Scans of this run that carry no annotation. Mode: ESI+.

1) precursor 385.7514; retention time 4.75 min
intense: m/z 120.0833	171.1533	197.1315	199.1477	298.2175
moderate: m/z 70.0677	72.0828	86.0993	98.0633	121.0869	126.0565	132.1048	167.1213	169.1370	172.1574	184.1417	195.1166	200.1517	217.1397	245.1341	279.1755	280.2051	294.1890	296.2043	299.2162	342.1886	376.2335
faint: m/z 103.0567	198.1381	218.1437	231.1285	297.2059	314.1942	324.1964	365.2603	367.2758

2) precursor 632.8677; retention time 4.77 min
intense: m/z 86.0995	185.1694	213.1644	228.1394	244.0977	358.1430	469.2641	582.3513
moderate: m/z 72.0842	112.0903	120.0839	157.1112	166.0912	183.1152	186.1711	199.0776	200.1432	211.1130	214.1665	216.1017	226.0872	245.1025	253.1703	259.1621	313.1614	314.1680	327.2101	339.1711	357.1864	452.2434	470.2692	471.2296	583.3506
faint: m/z 115.0883	229.1534	454.2003

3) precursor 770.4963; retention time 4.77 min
intense: m/z 473.2852	474.2882
moderate: m/z 199.1480	326.2152	376.2306	770.4936
faint: m/z 171.1523	245.1344	279.1754	342.1879	360.1992	475.2922	572.3545

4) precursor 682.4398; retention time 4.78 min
intense: m/z 86.0994	183.1529	185.1691	211.1481	213.1639	231.1744	404.7353	405.2365	441.3159	448.2856	461.2787	462.2843	510.8120	511.3100	511.8148	567.3555	567.8572	623.8964
moderate: m/z 70.0683	169.1377	186.1701	197.1319	232.1788	270.1866	324.2358	412.7515	448.7896	454.2719	461.7812	496.8152	517.8191	518.3228	553.3566	553.8588	622.4125	624.3982

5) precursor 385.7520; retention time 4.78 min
intense: m/z 70.0685	86.0990	120.0838	171.1535	197.1342	199.1489	298.2177
moderate: m/z 72.0828	98.0640	110.0727	112.0916	121.0860	126.0573	132.1031	167.1207	169.1367	172.1522	184.1407	195.1178	200.1499	217.1385	218.1354	231.1317	238.1718	245.1330	279.1778	280.2069	294.1858	296.2050	299.2274	314.1939	324.2000	360.1961
faint: m/z 115.0895	252.2146

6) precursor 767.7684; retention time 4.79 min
intense: m/z 473.2852	474.2883
moderate: m/z 199.1478	326.2152	376.2309
faint: m/z 197.1324	217.1381	229.1579	245.1354	279.1755	342.1882	360.1983	572.3537

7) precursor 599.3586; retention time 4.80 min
intense: m/z 120.0837	197.1333	217.1389	230.1169	296.2032	331.1678	376.2299	473.2841	474.2877
moderate: m/z 70.0681	86.0990	119.0838	129.1075	136.0782	169.1387	188.0757	191.1227	198.1328	202.1250	226.1255	245.1339	279.1743	280.1719	298.1844	314.1924	342.1901	360.1976	377.2345	395.2715	397.2474	430.2373	475.2931	496.3247	527.2936	528.3015	550.3479

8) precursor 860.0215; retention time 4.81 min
intense: m/z 169.1382	197.1321	211.1476	230.1183	231.1745	240.1034	258.1133	310.2196	338.1413	437.2133	441.3165	454.2394	567.3240	615.8843	616.3837	730.9661	731.4680	850.5152	851.0158	851.5151	860.0201
moderate: m/z 183.1531	212.1063	241.0878	355.1684	409.2161	436.2308	510.8133	550.2993	559.3396	672.4272	672.9263	731.9698	744.4364	800.9755	801.4814

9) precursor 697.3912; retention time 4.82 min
intense: m/z 183.1172	201.1276	229.1231
moderate: m/z 86.0992	102.0575	120.0835	200.1437	202.1312	211.1119	228.1393	230.1268	244.0973	313.1604	324.1983	342.2087	357.1830	358.1462	469.2659	470.2683	567.2899	582.3513	583.3400	695.4359
faint: m/z 129.1055	156.1049	226.0881	253.1729	314.1647	393.2230	452.2417	454.2025	456.2536	471.2284	583.8403	585.3025	697.3975

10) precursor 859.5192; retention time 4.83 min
intense: m/z 169.1368	197.1325	211.1488	212.1075	213.0935	215.1427	230.1178	231.1742	240.1032	258.1141	310.2195	338.1408	409.2178	437.2133	441.3170	567.3267	615.8826	616.3838	672.4245	730.9642	731.4684	731.9692	850.5123	851.0157	851.5159	859.5192
moderate: m/z 183.1540	241.0855	324.2364	340.1671	355.1690	454.2405	559.3403	616.8823	638.3613	744.4349

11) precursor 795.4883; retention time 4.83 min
intense: m/z 199.1116	209.0966	211.1486	227.1074	231.1757	280.1714	326.1778	393.2581	421.2531	439.2640	441.3166	680.4045	736.9492	795.4880
moderate: m/z 70.0681	86.0993	169.1379	181.1007	183.1533	197.1319	308.1671	324.2344	478.2745	496.2873	552.3320	566.3287	566.8304	575.3354	614.8564	623.8608	671.4008	671.8987	680.9077	681.4097	737.4474	737.9514

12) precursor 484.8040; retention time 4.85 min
intense: m/z 70.0682	120.0837	169.1371	171.1170	197.1326	199.1122	296.2031	298.1824	369.2571	397.2531	398.2560
moderate: m/z 72.0840	86.0993	126.0579	132.1050	171.1536	195.1169	199.1480	217.1376	245.1344	279.1757	280.1715	297.1983	299.1856	342.1886	367.2788	370.2598	376.2312	379.2423	395.2737	468.3283	473.2847	478.3127
faint: m/z 198.1365	270.1862	396.2759

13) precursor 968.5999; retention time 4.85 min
intense: m/z 397.2530	473.2854	474.2887	496.3230	968.5994
moderate: m/z 298.1819	398.2557	497.3260	572.3554
faint: m/z 296.2029	369.2579	376.2315	468.3278	475.2913	478.3123	593.3768

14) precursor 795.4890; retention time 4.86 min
intense: m/z 86.0998	169.1371	183.1528	197.1331	199.1120	209.0965	211.1487	227.1075	231.1751	280.1710	308.1651	326.1777	393.2572	421.2539	439.2642	441.3148	566.3328	680.4045	680.9075	737.4504	795.4904
moderate: m/z 70.0679	181.1004	324.2349	442.3193	478.2749	496.2858	552.3301	575.3319	614.8593	615.3608	623.8644	624.3630	671.4049	711.4065	736.9469

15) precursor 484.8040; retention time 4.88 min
intense: m/z 70.0685	120.0840	169.1383	171.1170	197.1322	199.1117	296.2018	298.1818	369.2576	397.2524	398.2543
moderate: m/z 72.0846	86.1001	132.1053	171.1522	199.1469	200.1136	217.1381	245.1334	279.1762	280.1709	297.1953	299.1856	300.1892	342.1879	376.2318	379.2422	395.2734	468.3267	473.2850	478.3087
faint: m/z 126.0583	185.1325	278.1509	396.2769	469.3281

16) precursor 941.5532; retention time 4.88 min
intense: m/z 136.0788	181.1010	292.1357	421.1810	441.3157	730.3896	730.9680	825.9688	941.5535
moderate: m/z 169.1370	183.1527	197.1326	211.1483	231.1754	258.1142	264.1400	275.1087	293.1384	310.2197	324.2355	404.1539	422.1840	442.3184	559.3416	615.8823	616.3820	617.3045	672.4268	731.3923	731.4686	769.4236	787.4133	826.4716	826.9715	882.5118	883.0130

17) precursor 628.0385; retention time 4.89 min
intense: m/z 86.0983	136.0791	169.1372	181.1022	231.1757	292.1356	421.1806
moderate: m/z 70.0683	72.0840	118.0891	137.0823	183.1530	197.1337	199.1093	209.0965	211.1501	227.1078	232.1808	258.1144	264.1394	275.1085	293.1386	338.1469	422.1854	496.8099	510.8120	511.3105	518.2386	617.2961
faint: m/z 202.0928	254.1558	410.2593	467.2861	559.3429	625.0529	626.3895

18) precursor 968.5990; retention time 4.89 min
intense: m/z 397.2532	473.2856	474.2878	496.3231	968.5995
moderate: m/z 298.1812	398.2571	475.2905	497.3253	572.3522
faint: m/z 197.1328	296.2023	369.2555	376.2302	395.2720	468.3290	478.3119	593.3775

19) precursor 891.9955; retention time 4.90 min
intense: m/z 197.1328	199.1125	227.1070	230.1180	296.2031	326.1779	331.1676	395.2740	455.2746	475.2311	476.2335	583.3350	584.3364	626.3624	707.4199	725.4321	726.4351
moderate: m/z 150.0621	169.1372	228.1100	249.1315	298.1830	342.1882	397.2503	430.2392	472.3002	486.2809	496.3222	527.2930	555.3402	608.3521	627.3647	708.4229	727.4354	809.4352	810.4366

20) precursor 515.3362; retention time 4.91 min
intense: m/z 110.0745	183.1530	251.1554	347.1912	365.2001	366.2025	478.2863	479.2879
moderate: m/z 70.0677	86.0994	132.1049	138.0692	200.1438	211.1500	223.1585	233.1457	245.1907	279.1526	288.1703	325.1940	336.7002	337.2089	342.2425	348.1813	364.2423	374.2271	376.2083	392.2359	393.2432	393.7472	450.2881	461.2657	461.2941	462.2582	489.2935
faint: m/z 261.1394

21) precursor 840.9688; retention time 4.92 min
intense: m/z 197.1327	199.1123	227.1068	230.1184	249.1307	296.2022	326.1781	395.2743	409.2158	455.2774	472.3016	475.2320	476.2333	525.3145	583.3342	584.3373	606.3745	607.3723	624.3829	625.3839
moderate: m/z 150.0627	169.1379	228.1103	297.2057	298.1820	327.1788	342.1859	381.2188	426.2390	477.2325	486.2847	507.3023	508.2860	526.3165	596.3864	809.4316

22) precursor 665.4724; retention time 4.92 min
intense: m/z 183.1531	211.1483	342.2455	665.4709
moderate: m/z 86.0993	136.0794	184.1571	212.1515	245.1907	306.2231	324.2342	343.2481	421.2892	422.2948	455.3297	534.3755	552.3839	622.0381
faint: m/z 70.0683	217.1361	231.1752	245.1261	249.1642	258.1117	308.2032	325.2393	405.2209	456.3309	506.3784	534.2691

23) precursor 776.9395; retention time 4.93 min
intense: m/z 199.1118	227.1073	249.1316	298.1821	326.1775	397.2522	455.2753	475.2318	496.3233	583.3350	584.3369
moderate: m/z 86.0997	101.0743	150.0610	197.1327	228.1101	242.1550	296.2029	297.1939	299.1856	327.1804	338.1421	342.1884	345.7209	369.2557	395.2733	398.2563	427.2780	468.3268	472.3004	475.7979	476.2346	478.3093	497.3258	555.3378	593.3792

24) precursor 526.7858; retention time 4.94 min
intense: m/z 120.0837	166.0906	199.1120	217.1385	219.1532	227.1076	245.1322	247.1488
moderate: m/z 70.0686	72.0835	121.0874	141.1060	169.1009	169.1381	171.1193	171.1526	218.1424	220.1547	228.1094	246.1371	265.1588	288.1754	298.1560	298.1780	300.1742	316.1732	318.1873	326.1792	374.1815	375.1881	415.2383	443.2388	471.2348	472.2330
faint: m/z 150.0629	473.2525

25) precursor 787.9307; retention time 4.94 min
intense: m/z 171.1168	197.1319	199.1125	227.1069	296.2043	298.1817	326.1776	397.2529	475.2322	496.3219	583.3353	787.9301
moderate: m/z 86.0996	169.1380	199.1498	200.1161	245.1332	249.1320	280.1695	297.1967	299.1847	342.1873	345.7216	369.2567	395.2741	398.2588	455.2689	468.3285	472.3048	476.2331	478.3130	490.3062	497.3251	540.2734	584.3356	663.8683

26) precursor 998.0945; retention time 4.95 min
intense: m/z 249.1651	258.1138	405.2210	441.3149	534.2665	998.0953
moderate: m/z 101.0738	136.0786	169.1360	183.1518	197.1318	211.1481	230.1181	231.1753	277.1601	292.1349	310.2179	324.2377	406.2230	421.1799	442.3194	506.2707	535.2687	615.8826	672.4253	730.3881	730.9641	731.4689	843.4764	844.4765	882.5102	883.0133	883.5141	939.0558	939.5574	940.0598

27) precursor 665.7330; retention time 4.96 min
intense: m/z 70.0683	86.0990	101.0760	129.1052	136.0795	169.1361	183.1525	197.1322	211.1488	217.1368	230.1194	231.1739	249.1650	258.1144	277.1605	284.1762	292.1348	342.2434	405.2224	534.2665	622.0366
moderate: m/z 84.0471	118.0889	137.0816	199.1132	226.1588	227.1097	245.1340	250.1675	337.2299	338.1390	340.1706	342.1877	406.2234	421.1823	583.3344

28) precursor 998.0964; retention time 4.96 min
intense: m/z 249.1650	258.1145	277.1601	405.2215	441.3159	534.2659	535.2692	998.0961
moderate: m/z 101.0738	136.0795	169.1375	183.1526	197.1313	211.1495	230.1194	231.1736	245.1178	292.1359	324.2333	406.2263	421.1800	442.3214	506.2690	583.3358	730.3900	730.9642	731.4704	843.4806	844.4734	850.4821	882.5146	883.0121	883.5146	939.0541	939.5543	940.0599

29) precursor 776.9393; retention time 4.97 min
intense: m/z 227.1066	298.1823	326.1786	397.2507	475.2330	496.3239	583.3348	584.3397
moderate: m/z 101.0742	120.0847	129.1055	136.0795	150.0625	169.1380	197.1330	199.1118	217.1389	226.1236	228.1104	242.1543	244.1710	245.1330	249.1321	296.2080	297.1947	327.1804	342.1857	355.1714	369.2581	398.2563	455.2730	468.3303	476.2358	497.3231	593.3799	638.3683

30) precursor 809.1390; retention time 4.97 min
intense: m/z 245.1179	342.1873	453.2541	566.3380	583.3349
moderate: m/z 70.0686	101.0740	120.0823	129.1040	136.0791	169.1377	197.1338	217.1371	226.1231	246.1185	251.1551	284.1774	296.2022	297.2039	340.1651	343.1926	425.2580	427.2769	454.2531	455.2742	456.2793	472.3003	509.3298	538.3428	555.3405	567.3402	584.3363	602.3494	602.8566	620.3475	638.3603

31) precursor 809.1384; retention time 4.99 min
intense: m/z 129.1057	197.1327	217.1391	245.1196	296.2039	340.1674	342.1858	453.2470	455.2753	566.3390	583.3340	584.3373
moderate: m/z 70.0677	101.0746	120.0845	136.0787	169.1351	183.1541	226.1210	226.1619	227.1069	246.1249	251.1559	284.1786	298.1870	337.2305	358.2184	365.2293	391.2413	395.2743	427.2755	472.3041	537.3052	538.3370	567.3421	638.3699

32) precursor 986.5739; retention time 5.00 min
intense: m/z 197.1323	245.1184	296.2028	340.1676	342.1895	455.2700	583.3359	584.3402	638.3602	728.4099	827.4465	850.4815
moderate: m/z 136.0779	169.1383	183.1532	211.1463	246.1218	284.1780	299.1375	337.2292	365.2237	395.2727	409.2567	453.2577	472.3022	509.3314	844.1601	844.4952	845.1562	850.1443	850.8181	851.4827	864.4731	891.4754	933.5507	983.5529

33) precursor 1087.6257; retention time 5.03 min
intense: m/z 326.2139
moderate: m/z 229.1599	327.2172	340.1695	453.2573
faint: m/z 925.0232	984.5710

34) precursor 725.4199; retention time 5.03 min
intense: m/z 229.1591	326.2127	327.2184	337.2308	340.1692
moderate: m/z 120.0833	136.0792	185.1680	198.1288	212.1095	213.1633	217.1374	226.1215	227.1220	230.1605	245.1318	252.1362	281.1304	299.1410	312.1737	341.1711	365.2311	376.2338	399.2098	408.1991	425.2602	453.2493	454.2594	549.6561	566.3428	609.3521
faint: m/z 200.1422	366.2271	550.3045	581.3516	583.3405

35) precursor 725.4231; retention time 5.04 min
intense: m/z 226.1232	229.1593	326.2144	327.2168	340.1689	365.2277
moderate: m/z 70.0681	86.0986	115.0892	136.0803	183.1521	185.1687	212.1073	213.1656	217.1400	227.1254	230.1626	245.1309	252.1395	261.1282	281.1287	299.1391	312.1703	337.2307	341.1758	376.2325	399.2123	453.2590	473.2823	609.3500	610.3580
faint: m/z 129.1053	195.1129	243.1124	366.2304	425.2585

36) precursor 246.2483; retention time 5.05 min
intense: m/z 246.2480
moderate: m/z 88.0781	106.0901	202.2216	228.2366
faint: m/z 102.0960

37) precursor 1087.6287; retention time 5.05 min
intense: m/z 326.2145
moderate: m/z 229.1597	327.2177	340.1689	453.2555	714.8954
faint: m/z 376.2301	609.3522	620.3566	715.3993	778.4645	864.4761	924.5215	984.5750

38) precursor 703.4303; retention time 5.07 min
intense: m/z 86.0999	136.0789	169.1373	181.1013	183.1541	199.1850	227.1801	231.1758	258.1146	292.1349	390.2474	421.1811	518.3088	647.3535
moderate: m/z 70.0676	118.0893	137.0824	197.1319	200.1899	211.1484	228.1841	230.1194	232.1785	249.1674	275.1075	293.1377	310.2193	404.1529	405.2227	407.2748	422.1834	510.8131	534.2673	648.3550	654.3864	683.4148

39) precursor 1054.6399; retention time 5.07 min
intense: m/z 136.0794	227.1804	292.1355	421.1808	441.3172	518.3077	647.3518	648.3572	1054.6400
moderate: m/z 181.1015	183.1532	199.1852	211.1484	231.1755	258.1140	324.2351	390.2477	405.2210	407.2748	422.1835	428.2243	442.3192	519.3066	534.2667	619.3577	730.9645	731.4670	843.4760	939.0546	939.5535	940.0591	941.5522	956.5623	957.5656	995.5975	996.0981

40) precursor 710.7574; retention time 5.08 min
intense: m/z 86.0993	136.0786	199.1853	227.1797	231.1733	292.1366
moderate: m/z 70.0682	120.0846	169.1373	181.1020	183.1539	197.1317	200.1883	211.1493	226.1212	228.1859	230.1196	249.1627	258.1137	275.1064	365.2041	390.2483	421.1807	478.2840	534.2637	688.4311

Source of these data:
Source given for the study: food metagenome
Mass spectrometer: maXis
Study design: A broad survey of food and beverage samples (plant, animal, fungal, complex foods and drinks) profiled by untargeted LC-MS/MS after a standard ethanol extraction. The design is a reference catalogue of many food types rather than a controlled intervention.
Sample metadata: method: C18 reverse phase UHPLC, ESI positive, Bruker maXis impact HD; extract: ethanol-water (19:1); material: Cheese_cow_semi_hard_or_soft; setting: solid material, frozen
Title: GFOP - Food - Beverage - Data set 1
Tags: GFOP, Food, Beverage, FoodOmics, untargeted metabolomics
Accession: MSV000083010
